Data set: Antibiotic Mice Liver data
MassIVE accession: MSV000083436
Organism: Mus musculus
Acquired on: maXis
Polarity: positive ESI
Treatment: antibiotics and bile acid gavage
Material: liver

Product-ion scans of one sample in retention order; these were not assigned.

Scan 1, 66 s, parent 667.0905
[623.0323,1059]
[622.0252,10000]
[542.0082,420]
[540.0060,815]
[539.9491,357]
[508.0173,833]
[441.9852,464]
[424.0670,470]
[415.9760,388]
[307.0721,370]
[305.0618,395]
[145.0473,614]
[142.0584,476]
[136.0602,1197]

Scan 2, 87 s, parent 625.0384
[623.0323,2627]
[622.0290,10000]
[558.0178,435]
[540.0057,1399]
[477.9924,503]
[475.9927,360]
[455.9881,323]

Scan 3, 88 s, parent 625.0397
[623.0311,2712]
[622.0296,10000]
[558.0128,404]
[541.0095,366]
[540.0064,1570]
[477.9915,610]
[475.9959,356]
[393.9704,392]

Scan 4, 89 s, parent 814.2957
[705.0587,759]
[695.1791,607]
[663.9841,778]
[645.0146,655]
[635.2330,1100]
[634.2346,541]
[472.1926,2798]
[401.9896,607]
[325.1189,560]
[311.1335,2581]
[310.1276,10000]
[293.1330,702]
[264.1229,920]
[244.0992,1215]
[178.0822,873]

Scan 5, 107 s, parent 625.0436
[623.0325,2646]
[622.0302,10000]
[558.0159,416]
[541.0123,363]
[540.0069,1394]
[477.9873,552]
[455.9887,347]

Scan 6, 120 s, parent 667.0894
[623.0344,1087]
[622.0340,10000]
[540.0050,1395]
[508.0089,670]
[477.9948,405]
[410.0236,405]
[391.9783,435]
[307.9458,381]
[272.9483,344]
[145.0517,417]
[137.0550,368]
[136.0634,3672]
[97.0294,417]

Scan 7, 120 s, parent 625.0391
[623.0303,2656]
[622.0282,10000]
[558.0159,484]
[541.0076,352]
[540.0071,1225]
[477.9844,533]
[393.9704,402]

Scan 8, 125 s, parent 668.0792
[624.0241,494]
[623.0286,1566]
[622.0259,10000]
[621.9039,500]
[508.0048,1161]
[477.9850,751]
[428.0378,441]
[426.0069,441]
[410.0387,626]
[307.0354,381]
[145.0472,673]
[137.0607,345]
[136.0608,1620]
[109.0281,387]

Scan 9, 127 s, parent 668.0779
[623.0399,2235]
[622.9850,1043]
[622.9258,667]
[622.0316,10000]
[540.0270,831]
[508.0064,1976]
[476.9442,510]
[440.0321,596]
[417.0400,486]
[409.9966,502]
[331.9294,541]
[330.0639,463]
[232.0830,596]
[152.0562,596]
[136.0613,3796]
[120.0374,533]
[119.0370,502]

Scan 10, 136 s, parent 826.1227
[624.0340,352]
[623.0382,1099]
[622.0281,10000]
[205.0962,2076]
[189.0723,814]
[188.0700,4612]
[146.0573,434]

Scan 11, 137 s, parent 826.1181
[624.0228,363]
[623.0375,1223]
[622.0297,10000]
[206.0986,354]
[205.0971,1926]
[189.0730,569]
[188.0701,6265]

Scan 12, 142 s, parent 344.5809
[276.0251,441]
[261.1241,853]
[231.0676,696]
[220.1061,531]
[217.0529,479]
[216.0410,733]
[213.0822,441]
[205.0675,576]
[195.0822,479]
[184.0804,434]
[159.0582,1765]
[142.0867,1032]
[136.0600,10000]
[132.0397,613]
[131.0479,696]
[125.0676,710]
[124.0786,509]
[112.0789,621]
[99.0495,539]

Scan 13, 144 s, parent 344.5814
[296.1116,425]
[262.1404,388]
[261.1259,1472]
[252.1378,516]
[239.1488,367]
[216.0163,393]
[214.0679,473]
[183.1083,372]
[177.1010,383]
[175.0376,367]
[167.0880,378]
[159.0600,452]
[142.0860,564]
[141.0671,989]
[140.0821,494]
[137.0644,1339]
[136.0610,10000]
[132.0332,404]
[129.1032,611]
[105.0344,372]
[97.0276,585]
[84.0860,505]

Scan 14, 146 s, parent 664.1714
[664.1708,1799]
[568.1947,1058]
[567.1971,2456]
[566.1942,9536]
[548.1849,1049]
[535.1312,1193]
[503.1659,567]
[491.1631,692]
[439.1511,1224]
[438.1539,2214]
[437.1518,10000]
[357.0865,531]
[335.0816,760]
[325.0992,651]
[306.0754,522]
[293.0975,3601]
[288.0620,546]
[261.1256,807]
[259.1090,1313]
[231.0422,1240]
[184.0956,656]
[177.0313,1785]

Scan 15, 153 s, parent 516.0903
[507.0743,496]
[502.0608,531]
[429.0360,496]
[348.9876,433]
[331.1646,426]
[331.1190,454]
[257.1681,405]
[256.1298,419]
[253.1710,426]
[231.0423,405]
[226.1551,503]
[183.1556,741]
[137.0606,419]
[136.0604,10000]
[135.9797,468]
[133.0624,1342]
[97.0284,1685]
[85.0484,741]

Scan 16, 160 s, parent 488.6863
[406.1504,403]
[331.1526,356]
[325.0971,644]
[315.1414,560]
[314.1411,2474]
[313.1400,10000]
[300.1429,469]
[297.1062,372]
[277.1041,647]
[241.0801,443]
[214.0718,835]
[213.0742,483]
[203.1031,449]
[196.0556,1415]
[194.1021,1104]
[173.0951,490]
[168.0634,825]
[162.0208,426]
[130.0499,1375]
[129.1004,443]
[116.0679,352]
[102.0530,1593]

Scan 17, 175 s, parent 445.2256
[445.2231,343]
[330.1587,366]
[298.1089,346]
[297.1140,747]
[226.1277,597]
[209.0883,346]
[179.0754,597]
[178.0716,10000]
[178.0427,407]
[152.0694,302]
[129.1028,1023]
[120.0429,1161]
[110.0713,446]
[102.0544,401]
[86.0963,471]

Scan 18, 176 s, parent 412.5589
[397.0805,518]
[397.0261,1627]
[348.0712,804]
[335.0666,1245]
[329.0974,434]
[317.0527,668]
[280.1571,454]
[266.1270,583]
[265.1302,473]
[251.1047,480]
[244.0806,428]
[219.0707,454]
[195.0765,493]
[187.1229,480]
[180.0673,486]
[137.0676,927]
[136.0613,10000]
[129.1039,486]
[116.0729,823]
[110.0679,693]
[104.0550,493]
[93.0673,460]

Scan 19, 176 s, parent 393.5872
[359.1346,712]
[348.0692,327]
[341.1235,1133]
[334.0922,396]
[244.0924,398]
[243.0870,1279]
[232.0828,397]
[178.0747,316]
[137.0637,792]
[136.0616,10000]
[97.0286,307]

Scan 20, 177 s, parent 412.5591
[398.0296,489]
[397.0230,1417]
[379.0107,641]
[371.0856,565]
[361.0506,385]
[355.2043,434]
[348.0694,717]
[341.1196,548]
[335.0670,945]
[323.0450,456]
[287.1537,402]
[272.1676,554]
[228.1283,424]
[225.0888,592]
[216.1246,402]
[167.0829,418]
[154.9440,711]
[147.0782,592]
[137.0625,1362]
[136.0622,10000]
[129.1023,1129]
[84.0475,489]

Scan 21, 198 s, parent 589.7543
[584.2679,1765]
[574.2532,1027]
[556.2278,1606]
[528.2650,1527]
[527.2385,2932]
[473.2021,1080]
[457.2073,2590]
[456.2072,5630]
[385.1674,5347]
[374.1704,1440]
[315.1337,2379]
[314.1349,10000]
[286.1149,1010]
[251.1058,6260]
[244.0931,1115]
[243.0958,8745]
[213.0904,1027]
[203.1003,1053]
[201.0876,1826]
[150.0580,4917]
[133.0340,1001]
[102.0570,3967]

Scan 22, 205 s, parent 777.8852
[487.2202,858]
[486.2231,1372]
[388.1573,1658]
[387.1505,6777]
[369.1765,469]
[369.1413,861]
[333.1428,553]
[317.1198,2340]
[316.1122,10000]
[288.1162,2610]
[262.1012,1753]
[259.1057,560]
[258.1040,1429]
[245.0761,1879]
[244.0909,1116]
[227.0647,3677]
[204.0869,1002]
[201.0863,808]
[187.0701,1532]
[159.0750,621]
[133.0599,2283]
[130.0522,804]

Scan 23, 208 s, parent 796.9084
[796.9053,10000]
[700.3473,513]
[674.3802,513]
[673.3629,1538]
[661.3219,421]
[658.8338,469]
[505.2706,1064]
[459.1824,1378]
[389.1496,532]
[388.1502,421]
[387.1544,885]
[348.0639,454]
[316.1091,1287]
[268.1599,450]
[259.1046,484]
[204.0727,576]
[199.1080,416]
[197.1328,425]
[147.1129,459]
[147.0734,653]
[139.0427,488]
[129.1063,842]

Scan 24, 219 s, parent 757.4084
[497.3168,487]
[496.3145,1242]
[474.2503,371]
[384.2317,1290]
[383.2288,6709]
[375.1857,589]
[342.2031,498]
[285.1628,1697]
[284.1591,10000]
[270.1790,501]
[262.1044,684]
[257.1664,305]
[256.1648,1807]
[244.0911,566]
[243.1323,898]
[213.1589,562]
[185.0911,1659]
[133.0599,328]

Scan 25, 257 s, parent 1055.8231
[1031.6251,582]
[540.2773,744]
[540.2402,485]
[539.2911,2117]
[538.2806,5771]
[533.3329,924]
[517.3027,735]
[516.2977,1146]
[500.2791,448]
[499.2989,522]
[498.2879,1525]
[482.2833,1335]
[481.2820,3354]
[480.2766,10000]
[463.2704,555]
[462.2696,1724]
[460.2486,444]
[337.2477,929]
[299.1808,610]
[273.1164,758]
[129.1062,624]
[86.0970,827]

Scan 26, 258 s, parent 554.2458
[554.2448,10000]
[538.2317,826]
[537.2321,2062]
[536.2313,6367]
[536.0231,540]
[534.2039,867]
[524.2366,548]
[518.2186,1252]
[500.2178,1252]
[480.2886,745]
[480.2597,515]
[462.2631,1399]
[422.1278,597]
[355.2722,990]
[337.2527,1015]
[300.1232,499]
[229.1526,548]
[227.0967,524]
[215.1416,491]
[177.1300,548]
[159.1176,1456]
[126.0210,2734]

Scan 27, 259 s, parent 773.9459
[516.2990,694]
[499.2904,687]
[498.2875,2269]
[482.2784,777]
[481.2805,2913]
[480.2771,10000]
[463.2701,662]
[462.2668,2366]
[126.0205,423]

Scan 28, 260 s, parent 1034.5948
[1032.5970,508]
[1031.5922,822]
[517.3013,304]
[516.2990,909]
[499.2909,747]
[498.2881,2462]
[482.2779,952]
[481.2805,3057]
[480.2769,10000]
[463.2696,729]
[462.2659,1981]

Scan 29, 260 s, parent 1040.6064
[1034.6006,1296]
[1034.5502,635]
[1033.5970,3032]
[1032.5953,4937]
[1031.5929,10000]
[1029.5767,594]
[539.2866,915]
[538.2816,2732]
[534.3225,1296]
[533.2992,1028]
[517.2992,1637]
[516.2964,4409]
[499.2952,1610]
[498.2881,2612]
[483.2696,574]
[482.2724,1270]
[481.2863,1857]
[480.2772,9424]
[478.2594,782]
[464.2679,668]
[462.2760,1583]
[204.0840,674]

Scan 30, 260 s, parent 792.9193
[538.2816,975]
[518.2117,327]
[516.2922,412]
[500.2840,465]
[500.2166,336]
[499.2981,577]
[498.2934,1919]
[496.2722,336]
[482.3010,649]
[482.2711,425]
[481.2797,2859]
[480.2767,10000]
[464.2623,456]
[463.2726,1042]
[462.2721,2766]
[355.2609,510]
[337.2512,783]
[277.1207,313]
[175.1001,367]
[164.0782,313]
[159.1174,443]
[126.0192,559]

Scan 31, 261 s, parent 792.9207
[539.2869,964]
[538.2801,1647]
[532.2975,978]
[516.3140,630]
[514.2708,597]
[499.2956,807]
[498.2884,1437]
[482.2682,623]
[481.2759,2659]
[480.2771,10000]
[479.2687,689]
[478.2587,670]
[463.2759,1437]
[462.2701,2021]
[337.2563,801]
[319.2376,577]
[260.1095,997]
[229.1109,827]
[187.1040,702]
[126.0246,880]
[104.0500,984]
[86.0960,945]

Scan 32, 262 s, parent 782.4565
[540.2734,480]
[538.2814,1588]
[532.2877,760]
[517.3073,505]
[516.2948,1142]
[514.2750,684]
[499.2858,777]
[498.2863,3103]
[496.2733,624]
[482.2838,981]
[481.2815,2123]
[480.2775,10000]
[479.2712,828]
[478.2583,2734]
[464.2681,905]
[463.2661,518]
[462.2638,3384]
[261.1502,475]
[260.1013,493]
[215.1210,450]
[185.0899,518]
[126.0521,548]

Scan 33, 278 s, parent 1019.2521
[1017.6122,1207]
[1016.5984,2035]
[1015.6024,2467]
[999.5936,654]
[519.3086,735]
[518.2982,984]
[517.2993,4199]
[516.2960,7974]
[501.3000,685]
[500.2987,1229]
[499.2932,4216]
[498.2866,10000]
[482.2924,392]
[481.2817,3022]
[481.2048,441]
[481.1576,347]
[480.2730,7012]
[480.1820,405]
[465.2863,378]
[464.2625,1429]
[463.2700,2903]
[462.2663,4207]

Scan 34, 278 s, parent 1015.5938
[517.3027,1050]
[516.2955,2769]
[500.2883,727]
[499.2894,1611]
[498.2859,6050]
[482.2823,711]
[481.2796,2146]
[480.2780,6772]
[464.2765,1046]
[463.2664,3032]
[462.2658,10000]
[337.2507,480]

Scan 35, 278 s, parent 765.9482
[764.1664,313]
[518.3043,549]
[517.3036,1411]
[516.2996,4297]
[500.2878,632]
[499.2960,2155]
[498.2882,5957]
[482.2845,638]
[482.2655,493]
[481.2802,2659]
[480.2766,6914]
[465.2698,319]
[464.2768,1576]
[463.2701,2074]
[462.2659,10000]
[462.2022,473]
[338.2617,383]
[337.2596,672]

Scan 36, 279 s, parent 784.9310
[554.2596,1158]
[539.2844,1984]
[538.2804,6519]
[520.2625,1750]
[518.3022,517]
[517.2919,1225]
[516.3018,3850]
[500.3058,684]
[499.2981,1833]
[498.2876,4258]
[481.2824,2441]
[480.2780,7002]
[465.2948,717]
[464.2888,1234]
[464.2460,608]
[463.2712,3076]
[462.2672,10000]
[366.1501,634]
[338.2596,608]
[337.2499,1483]
[243.0959,717]
[202.1303,550]

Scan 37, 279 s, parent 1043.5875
[1035.5913,590]
[1034.5780,904]
[1033.5908,2585]
[1032.6025,4124]
[1031.5914,10000]
[1031.4254,471]
[539.2761,828]
[538.2866,823]
[535.3485,655]
[534.3250,952]
[533.3269,3533]
[517.3022,1786]
[516.2988,5864]
[498.2905,4902]
[498.2405,763]
[496.2684,454]
[482.2975,612]
[481.2783,920]
[480.2810,2646]
[463.2746,1142]
[462.2678,2869]
[337.2493,519]

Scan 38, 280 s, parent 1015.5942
[978.5342,408]
[517.3015,1593]
[516.3005,3232]
[510.2904,475]
[499.2996,1908]
[498.2901,5415]
[482.2797,1138]
[481.2784,2041]
[481.2234,609]
[480.2836,7363]
[464.2797,1868]
[463.2739,2463]
[462.2693,10000]
[454.2274,482]
[454.1826,475]
[373.2826,522]
[338.2509,790]
[337.2484,750]
[295.2458,576]
[295.1703,402]
[251.0652,415]
[169.0940,596]

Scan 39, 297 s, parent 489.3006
[489.2989,10000]
[471.2908,3485]
[470.2809,4930]
[415.3217,2535]
[414.2670,4577]
[413.2914,3734]
[369.9352,2465]
[338.2542,3134]
[159.0085,2113]
[145.1076,2818]

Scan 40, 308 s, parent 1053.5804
[982.5773,812]
[838.1070,642]
[725.3235,548]
[673.1448,548]
[644.0225,3323]
[622.0307,1294]
[590.3509,746]
[533.2341,689]
[526.7584,623]
[465.3018,859]
[464.2773,840]
[433.2766,897]
[432.2811,1501]
[431.2771,10000]
[431.1648,585]
[375.1470,548]
[367.2909,538]
[347.2317,604]
[342.1237,689]
[301.1642,689]
[245.1275,803]
[223.9295,604]

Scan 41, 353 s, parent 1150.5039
[1150.4999,2183]
[989.4580,710]
[988.4604,992]
[952.4359,1084]
[828.4095,992]
[826.4153,1580]
[808.3927,1610]
[790.3759,1359]
[664.3434,1321]
[641.3373,695]
[629.3282,977]
[628.3226,2588]
[611.3137,2443]
[610.3100,1779]
[592.3005,679]
[581.3044,3435]
[580.3044,10000]
[503.2932,1130]
[502.2926,2756]
[361.2718,1069]
[136.0775,664]
[120.0821,1260]

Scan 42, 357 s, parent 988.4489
[988.4597,1960]
[952.4299,569]
[827.3950,607]
[826.3953,617]
[808.3773,532]
[790.3655,998]
[664.3488,659]
[646.3327,812]
[629.3281,1259]
[628.3242,2314]
[611.3182,825]
[610.3154,2651]
[582.3050,617]
[581.3055,3413]
[580.3006,10000]
[562.2849,830]
[502.2905,1038]
[361.2747,1820]
[152.0697,1820]
[136.0736,920]
[121.0844,652]
[120.0803,1322]

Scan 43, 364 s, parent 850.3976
[652.3159,1241]
[635.3132,1089]
[634.3168,1752]
[605.3072,3411]
[604.3068,10000]
[587.2949,1192]
[586.3002,2258]
[386.2705,1393]
[385.2712,7666]
[368.1558,1003]
[350.1518,955]
[220.0377,1353]
[206.1018,1057]
[188.0936,1013]
[152.0698,2303]
[140.0689,1586]
[136.0739,1344]
[129.1002,1053]
[122.0582,1219]
[120.0788,1993]
[110.0711,1335]
[106.0632,838]

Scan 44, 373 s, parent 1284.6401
[688.3525,1102]
[666.3473,794]
[665.3454,4373]
[664.3455,10000]
[664.2552,487]
[647.3435,569]
[646.3264,1046]
[629.3218,704]
[628.3240,1143]
[581.3052,607]
[580.3003,1608]
[503.3093,341]
[494.3249,2042]
[170.0812,315]
[104.1092,476]

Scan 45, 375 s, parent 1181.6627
[634.3301,448]
[518.3191,372]
[516.3042,1273]
[496.3262,397]
[495.3294,2869]
[494.3233,10000]
[494.2367,462]
[476.3100,473]
[104.1078,448]

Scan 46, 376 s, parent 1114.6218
[571.2859,302]
[570.2878,842]
[568.2762,337]
[546.3006,306]
[496.3372,473]
[495.3268,2598]
[494.3264,10000]
[494.2549,985]
[386.2694,368]
[385.2733,1993]
[362.2710,446]
[361.2727,2435]
[337.2720,364]
[184.0740,620]
[104.1049,434]

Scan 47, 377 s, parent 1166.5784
[664.3531,529]
[643.2733,360]
[548.2767,353]
[547.2886,549]
[546.2843,3708]
[386.2781,452]
[385.2743,657]
[362.2783,2710]
[361.2740,10000]
[184.0713,334]

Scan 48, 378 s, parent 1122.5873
[526.2953,356]
[503.2968,1555]
[502.2921,6221]
[385.2779,487]
[363.2827,356]
[362.2770,2927]
[361.2732,10000]

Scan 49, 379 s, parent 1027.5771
[528.3051,426]
[527.2844,1525]
[526.2941,8091]
[524.2670,616]
[518.2905,352]
[504.2997,412]
[503.2922,1414]
[502.2949,4504]
[502.2162,403]
[486.2740,348]
[387.2750,445]
[386.2761,3091]
[385.2679,10000]
[363.2690,551]
[362.2746,2299]
[361.2723,8013]
[335.0671,334]
[288.2579,343]
[203.1011,412]
[197.1218,343]
[136.0740,537]
[130.0690,329]

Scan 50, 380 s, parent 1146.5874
[528.2911,1011]
[527.3052,2249]
[526.2956,7705]
[525.2705,839]
[524.2683,777]
[523.3453,674]
[523.2762,942]
[522.3480,2634]
[522.2899,1086]
[521.3418,6582]
[521.2906,598]
[520.3395,5640]
[502.2936,701]
[386.2760,3728]
[385.2729,10000]
[362.2851,846]
[361.2788,915]
[338.2847,633]
[287.2380,894]
[185.0760,798]
[184.0742,5449]
[155.0147,564]

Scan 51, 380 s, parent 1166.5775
[570.2828,529]
[548.2842,1220]
[547.2891,3765]
[546.2815,10000]
[545.3411,602]
[544.3300,925]
[543.3215,1660]
[542.3195,3201]
[529.2757,816]
[528.2720,3022]
[521.3470,921]
[520.3398,2485]
[520.2812,505]
[441.2426,675]
[362.2748,1879]
[361.2713,4351]
[287.2359,1354]
[260.0502,739]
[242.0426,461]
[184.0725,3479]
[106.0487,1228]
[104.1064,517]

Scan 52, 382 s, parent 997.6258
[522.3444,545]
[521.3433,3074]
[520.3389,10000]
[502.3250,312]
[482.3250,602]
[185.0748,738]
[184.0724,8760]

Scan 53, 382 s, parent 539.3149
[483.2451,2257]
[337.2687,934]
[184.0722,10000]
[146.9812,2581]
[104.1095,400]
[86.0957,323]

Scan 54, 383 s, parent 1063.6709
[1063.6707,1401]
[568.3403,1127]
[545.3437,1522]
[544.3395,6562]
[522.3456,402]
[521.3431,1492]
[520.3389,5298]
[185.0751,529]
[184.0725,10000]
[104.1062,369]

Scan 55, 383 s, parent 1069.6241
[570.3445,607]
[569.3423,2661]
[568.3394,7832]
[566.3218,316]
[546.3474,646]
[545.3414,2666]
[544.3388,8813]
[527.2968,902]
[526.2933,2749]
[508.2836,481]
[503.2947,658]
[502.2920,2861]
[484.2799,451]
[385.2741,568]
[361.2733,654]
[185.0746,467]
[184.0727,10000]

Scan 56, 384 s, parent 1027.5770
[528.2954,736]
[527.2945,3362]
[526.2918,10000]
[526.2275,714]
[525.2836,461]
[524.2725,649]
[509.2788,328]
[508.2833,1509]
[504.2907,430]
[503.2955,2664]
[502.2928,8867]
[485.2763,323]
[484.2771,894]
[478.2970,447]
[386.2697,994]
[385.2761,2468]
[362.2766,1013]
[361.2751,2441]
[269.2245,323]
[216.0697,377]
[198.0500,432]
[184.0720,782]

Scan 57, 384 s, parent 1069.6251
[570.2703,682]
[569.3539,1075]
[568.3369,4622]
[568.2765,1146]
[566.3223,1042]
[546.2767,716]
[545.3397,1820]
[544.3399,4128]
[542.3184,691]
[527.2899,2234]
[526.2947,6367]
[524.2767,1287]
[521.3459,836]
[520.3381,1423]
[508.2845,902]
[503.2933,1564]
[502.2879,6816]
[502.2346,691]
[484.2736,935]
[385.2726,1882]
[361.2751,2462]
[184.0718,10000]

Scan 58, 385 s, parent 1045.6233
[548.2700,595]
[546.3461,541]
[546.2906,633]
[545.3392,1401]
[544.3396,6870]
[542.3223,1125]
[526.2853,574]
[522.3508,1283]
[521.3372,2820]
[520.3376,8438]
[503.3054,1532]
[503.1646,465]
[502.2923,6831]
[502.1960,476]
[485.2736,482]
[484.2635,801]
[385.2729,584]
[363.2843,595]
[361.2770,4485]
[287.2372,768]
[184.0730,10000]
[104.1115,649]

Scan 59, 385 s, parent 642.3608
[401.2614,441]
[366.0587,365]
[363.2813,489]
[362.2669,506]
[340.2929,3684]
[339.2892,10000]
[300.9922,383]
[286.0681,559]
[283.0212,547]
[268.0588,1018]
[257.9526,347]
[247.2421,483]
[220.0409,1242]
[214.1872,441]
[189.1001,383]
[188.0935,759]
[169.1027,547]
[134.0521,400]
[125.0936,424]
[122.0636,712]
[111.1166,435]
[111.0826,489]

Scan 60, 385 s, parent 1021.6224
[544.3448,473]
[521.3442,2328]
[520.3383,10000]
[184.0746,1027]
[104.1068,391]

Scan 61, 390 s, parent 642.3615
[559.3260,1107]
[558.3198,1810]
[541.3201,415]
[540.3072,1251]
[363.2913,1215]
[341.2888,570]
[340.2936,3162]
[339.2872,10000]
[294.0729,833]
[220.0329,1093]
[206.1005,861]
[188.0914,4778]
[184.0756,684]
[170.0802,512]
[155.0088,327]
[152.0703,2023]
[151.0754,304]
[140.0700,1229]
[122.0567,803]
[106.0635,471]

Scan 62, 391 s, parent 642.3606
[559.3212,648]
[558.3202,1689]
[541.3170,436]
[540.3083,838]
[340.2928,2269]
[339.2888,10000]
[294.0730,688]
[276.0633,438]
[220.0357,960]
[206.1019,1015]
[189.0938,361]
[188.0909,5420]
[170.0805,546]
[153.0730,356]
[152.0699,1968]
[140.0708,1017]
[134.0590,428]
[122.0595,1006]
[106.0658,410]

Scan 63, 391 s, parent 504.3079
[364.2838,728]
[363.2945,1409]
[363.2666,602]
[357.2305,485]
[337.2778,704]
[325.2740,509]
[258.1134,532]
[192.9592,579]
[184.0740,10000]
[171.1174,649]
[137.0988,712]
[131.0876,657]
[125.0038,1760]
[104.1100,1229]
[100.0792,673]
[98.9856,477]
[97.1033,696]
[94.0693,485]
[86.0955,602]
